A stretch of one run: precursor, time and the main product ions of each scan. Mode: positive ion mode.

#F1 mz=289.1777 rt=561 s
271.212 999
106.079 286
261.151 265
227.133 165
149.043 165
167.053 134
272.191 134
229.266 116
233.149 112
191.094 108
215.100 92
247.188 86
107.083 80
231.040 80

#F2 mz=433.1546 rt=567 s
377.104 999
321.009 391
279.089 331
388.205 133
244.964 121
215.085 111
222.983 109
335.198 87
387.217 59
378.158 33
416.368 31
159.045 31
322.949 29
227.006 25

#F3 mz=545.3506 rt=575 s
460.309 999
485.498 950
528.475 920
527.505 906
501.140 761
487.926 519
492.440 495
278.295 312
139.075 257
253.100 228
441.502 200
195.114 196
292.150 193
276.215 189

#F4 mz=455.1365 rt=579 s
455.136 999
409.274 272
164.920 96
281.854 60
317.260 60
173.135 60
166.144 59
323.223 58
329.405 58
252.970 58
248.754 58
160.941 57
348.804 54

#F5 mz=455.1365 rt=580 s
409.318 999
437.233 660
397.425 171
410.315 155
395.271 152
192.858 138
293.160 133
264.221 112
296.338 109
427.312 99
411.221 97
414.249 97
163.111 95
443.442 91

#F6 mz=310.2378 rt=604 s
310.236 999
293.212 659
275.201 409
278.248 388
247.206 346
292.227 133
149.096 107
265.217 102
261.223 101
113.096 100
109.101 92
128.954 81
142.938 80
121.101 79

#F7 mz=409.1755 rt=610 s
391.358 999
392.355 485
363.379 151
351.290 99
373.329 74
349.206 72
323.900 70
239.227 63
255.273 54
307.268 51
356.390 47
201.216 44
365.329 44
308.295 38

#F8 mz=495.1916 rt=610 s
439.129 999
369.183 949
495.191 710
313.120 549
181.026 360
283.109 184
127.016 100
195.042 99
179.047 92
209.058 87
227.047 72
383.067 56
257.058 43
383.137 32

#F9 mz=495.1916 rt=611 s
439.197 999
369.219 184
477.324 71
437.388 50
313.276 35
393.401 23
478.310 22

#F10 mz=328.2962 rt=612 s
310.152 999
206.090 909
205.086 579
250.095 498
105.033 192
249.091 160
226.887 94
106.037 87
292.225 70
171.045 49
98.984 49
172.048 47
282.108 39
230.739 27

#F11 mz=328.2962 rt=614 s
310.171 999
206.085 463
311.199 364
205.076 232
253.039 187
250.197 157
292.257 89
283.283 72
251.018 69
252.143 63
249.202 41
105.027 34
296.238 31
266.255 27

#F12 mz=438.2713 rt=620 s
309.200 999
375.247 562
308.196 434
393.257 315
128.953 284
211.189 274
210.187 205
431.876 76
438.266 64
332.892 64
211.801 64
137.032 55

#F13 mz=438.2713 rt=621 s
421.276 999
393.323 790
420.406 138
392.376 100
318.333 73
410.361 43
378.190 34
383.311 27
394.238 23

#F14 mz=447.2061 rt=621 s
447.207 999
353.188 469
391.144 251
165.031 82
413.305 76
297.126 64
430.333 48
241.063 33
318.243 28
332.259 22
128.954 18
315.234 15
412.323 15
335.082 13

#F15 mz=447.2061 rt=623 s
391.163 999
430.349 754
353.191 623
289.079 214
429.353 187
431.148 135
141.030 121
392.221 102
413.400 74
307.219 65
354.230 64
412.372 58
297.209 53
349.285 46

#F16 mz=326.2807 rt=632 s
205.006 999
309.167 704
308.228 229
250.945 211
104.981 150
294.144 136
223.028 55
281.248 42
270.202 38
221.101 35
291.276 33
285.093 29
290.364 28
149.094 24

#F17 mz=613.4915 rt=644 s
595.854 999
318.309 979
596.642 761
357.250 619
604.810 461
569.411 400
358.133 338
529.214 316
528.107 300
441.275 261
581.358 250
316.226 238
355.147 230
539.464 220

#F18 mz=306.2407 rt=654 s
252.240 999
288.173 861
289.185 846
250.271 153
235.270 113
271.278 110
233.268 92
274.227 78
249.221 77
247.176 74
156.143 69
169.133 52
264.118 51
259.110 42

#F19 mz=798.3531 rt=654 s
694.268 999
679.245 609
407.162 321
666.263 219
574.201 174
589.223 166
588.214 132
422.185 131
409.189 126
677.241 100
649.241 98
533.222 96
546.192 83
394.167 81

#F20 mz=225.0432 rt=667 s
209.053 999
207.141 929
105.002 268
210.963 212
189.117 193
137.095 137
179.089 119
151.138 105
97.101 91
165.157 86
197.164 84
95.047 75
111.042 70
113.053 68

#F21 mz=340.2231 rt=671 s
322.191 999
338.256 267
280.296 147
240.079 118
323.313 115
228.094 87
263.152 58
304.289 58
194.136 57
216.169 53
219.072 53
229.098 51
218.080 38
295.139 34

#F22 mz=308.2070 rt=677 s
207.113 999
291.195 986
291.233 715
224.140 606
273.128 504
291.136 274
245.189 184
276.230 169
133.101 164
290.245 148
283.816 147
245.130 143
119.926 139
223.007 135

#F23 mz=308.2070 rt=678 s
291.182 999
253.108 794
290.173 549
221.061 429
277.177 367
252.199 216
308.208 191
276.277 156
207.155 142
273.182 90
263.202 74
251.070 64
115.045 60
206.127 60

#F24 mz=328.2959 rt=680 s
292.225 999
209.097 354
98.984 134
226.887 99
232.123 63
154.086 60
310.277 60
275.198 59
227.165 56
193.223 42
113.977 42
105.070 41
295.930 41
171.201 38

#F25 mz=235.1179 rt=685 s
217.188 999
165.055 175
179.063 158
97.103 121
135.072 107
151.156 75
161.050 66
189.192 62
149.100 51
121.056 48
175.177 46
123.130 44
137.039 44
193.073 38

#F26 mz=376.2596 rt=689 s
318.256 999
293.209 381
358.320 333
359.246 213
302.269 187
320.241 110
319.238 108
292.248 91
348.331 57
294.316 51
316.382 50
314.344 50
237.142 41
306.270 38

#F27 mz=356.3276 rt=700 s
338.230 999
284.313 277
339.313 267
318.364 209
299.151 128
192.157 114
190.044 108
149.108 100
321.252 91
234.225 91
300.262 89
150.021 88
268.016 85
320.289 81

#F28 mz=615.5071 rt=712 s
531.333 999
597.410 746
599.358 337
318.326 289
320.174 269
583.457 254
598.252 224
572.198 203
320.859 192
495.547 154
502.313 146
415.309 145
460.392 143
579.237 137

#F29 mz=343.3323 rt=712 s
341.226 999
325.232 334
105.034 195
319.243 185
326.243 143
149.061 142
221.083 122
113.929 108
275.793 102
112.969 95
181.842 92

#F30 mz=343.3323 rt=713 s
325.212 999
326.231 831
280.311 366
221.087 231
341.316 148
271.289 144
105.097 137
243.165 129
245.166 126
211.095 113
285.266 106
313.008 99
327.340 90
149.015 88

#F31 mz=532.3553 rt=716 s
375.172 999
431.235 853
487.298 312
532.354 49
319.110 38

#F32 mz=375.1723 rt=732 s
319.110 999
375.173 976
263.047 271

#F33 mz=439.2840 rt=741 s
421.304 999
422.395 369
393.317 112
231.112 73
351.341 69
394.293 53
294.334 48
323.289 47
379.289 47
403.368 46
365.339 43
205.253 38
411.220 34
357.301 34

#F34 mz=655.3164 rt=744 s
599.254 999
543.192 899
369.183 392
655.317 316
313.121 208
487.129 110
358.204 78
181.026 70
358.152 67
283.109 64
376.215 62
357.148 54
320.256 29
231.079 29

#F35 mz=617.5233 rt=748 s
320.348 999
532.347 565
599.476 484
437.275 288
600.430 278
582.461 239
559.491 233
438.345 169
556.161 161
581.644 150
572.774 146
609.788 138
583.290 132
357.231 126

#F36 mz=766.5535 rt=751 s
375.172 999
319.110 253
431.234 105
263.046 34

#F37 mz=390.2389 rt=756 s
306.193 999
307.157 161
362.306 55
223.089 49

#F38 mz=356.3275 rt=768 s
318.218 999
338.314 909
234.235 337
284.222 312
339.241 239
310.318 141
328.333 118
255.158 117
320.394 86
298.307 86
238.276 86
233.109 72
294.224 69
312.150 67

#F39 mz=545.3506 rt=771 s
528.485 999
527.479 727
460.416 537
501.467 398
434.248 386
361.394 323
229.219 283
482.574 275
123.083 262
499.449 259
486.471 245
227.133 230
248.236 187
487.430 176

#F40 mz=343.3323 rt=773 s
341.226 999
319.244 186
105.034 131
325.233 115
105.070 53
161.042 40
288.334 38
171.004 35
110.120 34
228.764 33
163.181 31
114.106 28

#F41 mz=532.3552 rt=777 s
375.173 999
431.235 858
487.298 310
532.356 51
319.109 44

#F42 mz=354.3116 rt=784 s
318.241 999
103.075 612
96.935 52
270.129 52
182.968 51
313.387 50
252.145 48
321.354 47
235.117 45
124.024 43
147.874 40

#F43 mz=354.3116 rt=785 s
318.198 999
103.031 301
337.286 220
175.117 165
336.286 157
267.022 55
296.323 50
256.219 49
255.213 42
218.094 41
233.208 39
283.243 38
295.178 38
319.379 35

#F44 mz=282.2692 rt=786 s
265.282 999
247.276 454
264.270 103
246.284 37
212.204 22
149.074 21
245.307 20

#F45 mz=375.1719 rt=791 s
319.110 999
375.173 581
263.047 464

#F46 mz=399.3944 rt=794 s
199.073 999
299.162 329
143.011 154
101.096 106
200.201 84
98.984 57
243.100 31
381.208 31
125.000 27

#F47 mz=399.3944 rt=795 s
299.135 999
200.133 332
199.017 151
300.180 40
381.267 25

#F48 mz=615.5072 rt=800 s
318.275 999
531.339 599
598.486 410
319.216 318
416.290 157
597.271 129
599.497 121
571.460 102
580.385 95
316.332 80
488.361 72
390.246 70
320.137 66
359.186 61

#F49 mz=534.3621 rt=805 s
489.302 999
433.236 177
488.248 169
432.244 88
526.011 34
516.419 27
431.285 21
517.423 20

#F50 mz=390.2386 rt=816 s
306.183 999
307.149 175
362.305 47
223.056 44

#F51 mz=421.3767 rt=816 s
376.260 999
321.144 259
146.982 108
221.056 41
402.075 34
296.703 32
104.857 32
191.115 31
110.937 30
309.954 30

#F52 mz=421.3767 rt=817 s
222.142 999
376.315 608
403.352 347
404.350 112
361.380 104
377.317 55
321.277 48
336.309 47
343.213 37
305.213 32
389.265 31
349.148 29
186.205 28
393.853 28

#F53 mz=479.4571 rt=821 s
280.211 999
461.372 234
462.349 198
471.894 124
367.350 92
263.248 87
419.369 85
423.234 84
200.160 61
463.397 57
381.303 56
318.292 47
273.086 46
435.383 39

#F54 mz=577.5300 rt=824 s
560.476 999
559.520 457
561.505 222
568.524 171
298.317 153
281.161 142
265.165 127
569.601 114
378.212 102
517.444 94
266.294 90
279.164 81
515.583 79
448.471 76

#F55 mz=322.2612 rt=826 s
305.241 999
304.272 756
287.259 126
266.246 115
245.202 71
265.095 69
295.143 64
267.146 60
280.199 49
263.191 46
294.305 45
268.255 43
276.234 43
135.105 41

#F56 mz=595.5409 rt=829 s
577.465 999
578.473 883
537.368 882
536.462 579
415.211 540
516.484 481
194.157 469
548.454 447
333.383 352
560.407 313
396.255 297
514.322 286
550.435 243
433.258 235

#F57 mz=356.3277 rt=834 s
338.273 999
284.201 644
320.352 363
234.210 249
255.154 219
283.209 203
296.288 193
339.322 170
313.195 128
311.353 127
302.335 118
297.348 96
318.278 89
233.135 79

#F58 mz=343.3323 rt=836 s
341.227 999
105.034 479
261.184 211
241.126 190
259.133 174
273.186 173
259.948 167
343.328 166
315.152 141
307.118 138
125.876 121
131.980 120
96.072 119
95.954 113

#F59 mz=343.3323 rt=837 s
325.272 999
280.336 882
261.158 378
326.316 272
341.257 225
221.099 207
223.134 125
283.239 114
297.181 113
230.104 112
301.155 103
281.268 102
169.014 89
259.068 88

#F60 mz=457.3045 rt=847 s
399.358 999
439.414 266
440.324 105
397.237 69
337.194 63
411.370 57
421.409 56
373.302 49
429.316 43
237.112 32
383.461 32
448.369 29
335.310 26
398.406 25

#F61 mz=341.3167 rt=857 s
296.300 999
323.248 529
281.323 246
299.300 187
285.185 153
324.238 115
223.131 101
279.224 97
278.222 72
183.107 68
149.153 59
325.116 54
277.228 52
295.198 51

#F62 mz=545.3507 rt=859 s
527.379 999
484.303 627
528.307 612
513.698 334
485.296 277
331.205 269
266.087 230
319.195 226
487.961 213
459.401 211
502.132 209
400.344 196
442.274 186
460.077 182

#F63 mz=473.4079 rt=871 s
431.306 999
456.305 632
455.445 407
415.262 230
417.337 212
248.099 165
360.669 139
457.369 128
413.331 96
388.243 95
458.726 84
345.247 81
128.920 74
322.215 68

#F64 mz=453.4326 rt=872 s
227.137 999
228.145 615
226.158 508
435.320 139
312.248 84
436.443 56
320.310 29
395.321 26
393.302 22

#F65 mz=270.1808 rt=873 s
253.133 999
235.145 779
252.230 760
234.211 221
124.110 104
217.217 80
224.082 73
227.120 57
242.271 54
228.191 50
196.177 45
137.041 45
253.769 41
178.051 36

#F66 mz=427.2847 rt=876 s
269.120 999
287.180 536
409.231 485
315.284 462
342.221 458
185.076 219
329.292 197
128.978 168
371.309 118
410.248 108
391.286 93
110.958 89
163.016 81
369.317 75

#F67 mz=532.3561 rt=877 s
487.347 999
515.463 250
431.260 229
488.401 23
514.563 20

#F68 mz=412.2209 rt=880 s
355.151 999
356.158 669
412.220 428
313.153 209
164.921 69
257.090 51
369.214 23
271.093 22

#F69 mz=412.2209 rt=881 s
356.189 999
355.194 384
369.314 128
357.233 99
313.223 72
394.458 54
395.277 52
367.371 27
370.356 24

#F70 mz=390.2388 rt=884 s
306.232 999
307.188 165
292.220 57
362.242 53
223.112 33

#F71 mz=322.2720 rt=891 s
305.302 999
304.283 798
198.158 196
287.334 107
207.219 60
238.291 57
269.280 50
294.318 43
280.239 43
235.169 37
266.283 34
189.207 31
292.305 29
277.183 28

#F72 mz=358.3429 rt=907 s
320.271 999
322.303 120
340.277 43
321.381 37
341.302 33
303.232 31
302.284 26
313.316 21

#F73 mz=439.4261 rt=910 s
226.193 999
214.188 574
421.321 280
422.438 259
379.374 128
383.318 89
355.322 77
267.208 52
393.366 49
397.364 45
367.246 42
183.194 38
349.345 36
297.214 32

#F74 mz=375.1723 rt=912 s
319.110 999
375.172 546
263.047 459

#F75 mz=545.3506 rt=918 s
184.009 999
527.396 916
185.015 222
526.384 87
485.347 39
528.523 31
489.260 30
509.400 29
486.312 26
460.255 22

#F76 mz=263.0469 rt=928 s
245.200 999
149.043 83
163.059 54
135.031 51
121.086 49
151.004 47
137.023 46
189.097 45
109.018 45
175.070 44
123.049 42
165.103 42
161.090 41
179.148 37

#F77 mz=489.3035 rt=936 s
377.179 999
376.176 610
320.113 199
321.116 188
433.241 130
375.173 94
319.109 64
210.110 43
432.238 32

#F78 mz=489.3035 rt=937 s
433.236 999
432.294 319
377.182 100
376.171 61
431.291 28

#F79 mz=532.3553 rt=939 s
375.173 999
431.236 863
487.298 311
532.357 56
319.110 36

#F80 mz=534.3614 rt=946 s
433.241 999
377.179 933
376.176 684
489.304 452
432.238 433
375.172 163
534.358 78
488.301 72
431.232 32
320.115 28

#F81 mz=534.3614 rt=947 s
489.404 999
488.439 228
433.321 180
432.349 84

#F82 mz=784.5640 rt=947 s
280.264 999
337.121 736
375.172 537
299.141 333
263.238 315
655.413 224
566.397 220
549.372 205
599.350 196
431.235 181
243.078 162
393.183 158
298.274 148
245.227 145

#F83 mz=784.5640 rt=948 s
298.202 999
766.585 438
728.530 415
280.195 172
487.253 119
765.971 81
281.200 41
263.268 35
245.189 31
431.368 28
299.103 21

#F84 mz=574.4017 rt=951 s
389.454 999
556.480 821
529.478 780
487.444 778
557.397 708
566.330 447
403.271 411
291.253 370
313.024 363
352.709 352
530.461 299
475.468 296
209.053 286
448.444 273

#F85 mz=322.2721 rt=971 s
322.268 999
305.213 119
304.217 73
287.285 16
294.348 7
277.205 7
263.186 6

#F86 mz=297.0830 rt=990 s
281.009 999
279.167 400
280.291 190
219.057 116
262.269 69
225.144 55
261.174 55

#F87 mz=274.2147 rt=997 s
274.217 999
257.142 335
256.239 146
239.175 73
136.094 52
228.246 48
191.139 47
232.181 35
214.193 32
176.114 31
135.142 31
215.997 29
196.078 28
164.091 28

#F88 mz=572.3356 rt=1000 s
183.994 999
511.328 144
554.469 121
555.475 65
513.451 38
488.247 35
512.359 31
124.955 27
517.271 26
184.969 26
529.152 20
537.494 20

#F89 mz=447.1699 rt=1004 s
335.189 999
391.106 979
429.312 257
279.070 246
271.222 201
289.035 174
258.953 151
223.083 150
141.102 141
431.147 102
215.153 90
430.360 79
392.159 58
85.089 45

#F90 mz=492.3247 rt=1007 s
475.364 999
447.316 191
195.086 180
483.990 154
474.450 151
380.426 50
419.399 31
476.129 31
392.903 29
457.488 24
407.284 21

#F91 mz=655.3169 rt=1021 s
599.254 999
543.192 926
369.183 408
655.317 328
313.121 237
487.130 101
283.110 83
181.027 67
231.078 21
227.048 21

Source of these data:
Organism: Homo sapiens
Acquired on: LTQ Orbitrap Velos
Sample: material: Calu-3 2B4 cells; treatment: MERS-CoV delta16 mutant infection; method: lipidomics, positive mode; time: 24 hours
Study: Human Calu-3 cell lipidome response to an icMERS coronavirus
